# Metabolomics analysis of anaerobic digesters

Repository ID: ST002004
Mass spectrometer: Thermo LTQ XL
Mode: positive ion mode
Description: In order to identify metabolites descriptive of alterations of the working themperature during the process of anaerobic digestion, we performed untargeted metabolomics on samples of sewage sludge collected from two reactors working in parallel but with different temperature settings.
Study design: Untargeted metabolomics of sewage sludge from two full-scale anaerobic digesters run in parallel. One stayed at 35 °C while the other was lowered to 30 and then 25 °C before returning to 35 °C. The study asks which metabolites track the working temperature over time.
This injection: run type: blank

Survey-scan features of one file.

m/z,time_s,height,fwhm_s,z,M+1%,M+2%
60.044,1432,3.5e5,8,-,-,-
326.068,1432,9.2e3,8,-,-,-
81.044,1432,8.0e3,24,-,-,-
82.052,1432,6.5e3,15,-,-,-
166.116,1433,8.1e3,29,-,-,-
164.125,1433,7.1e3,25,-,-,-
286.119,1434,2.2e4,5,-,-,-
146.099,1434,9.4e3,16,-,-,-
526.429,1434,7.0e3,19,-,-,-
167.963,1434,6.9e3,27,-,-,-
165.109,1435,2.3e5,13,-,-,-
325.073,1435,1.8e4,17,-,-,-
286.107,1435,1.5e4,21,-,-,-
286.108,1435,1.3e4,10,-,-,-
263.178,1435,1.0e4,43,-,-,-
131.162,1435,7.2e3,12,-,-,-
219.017,1435,6.5e3,13,-,-,-
463.302,1435,5.4e3,25,-,-,-
146.094,1436,1.3e4,13,-,-,-
77.071,1436,7.0e3,44,-,-,-
224.128,1437,8.0e3,22,-,-,-
111.066,1438,6.2e3,7,-,-,-
194.117,1439,6.6e3,6,-,-,-
172.152,1439,5.3e3,18,-,-,-
260.221,1439,5.1e3,12,-,-,-
104.107,1440,8.1e3,35,-,-,-
77.004,1440,6.0e3,16,-,-,-
192.141,1441,2.4e4,28,-,-,-
458.348,1441,1.6e4,7,-,-,-
155.087,1441,1.5e4,5,-,-,-
399.999,1441,9.1e3,37,-,-,-
158.153,1441,7.1e3,16,-,-,-
326.067,1443,1.3e4,11,-,-,-
146.980,1443,8.9e3,10,-,-,-
471.934,1443,6.7e3,14,-,-,-
286.098,1443,4.9e3,11,-,-,-
67.029,1444,7.6e3,21,-,-,-
95.060,1444,5.8e3,8,-,-,-
59.066,1444,5.1e3,21,-,-,-
60.044,1445,3.3e5,12,-,-,-
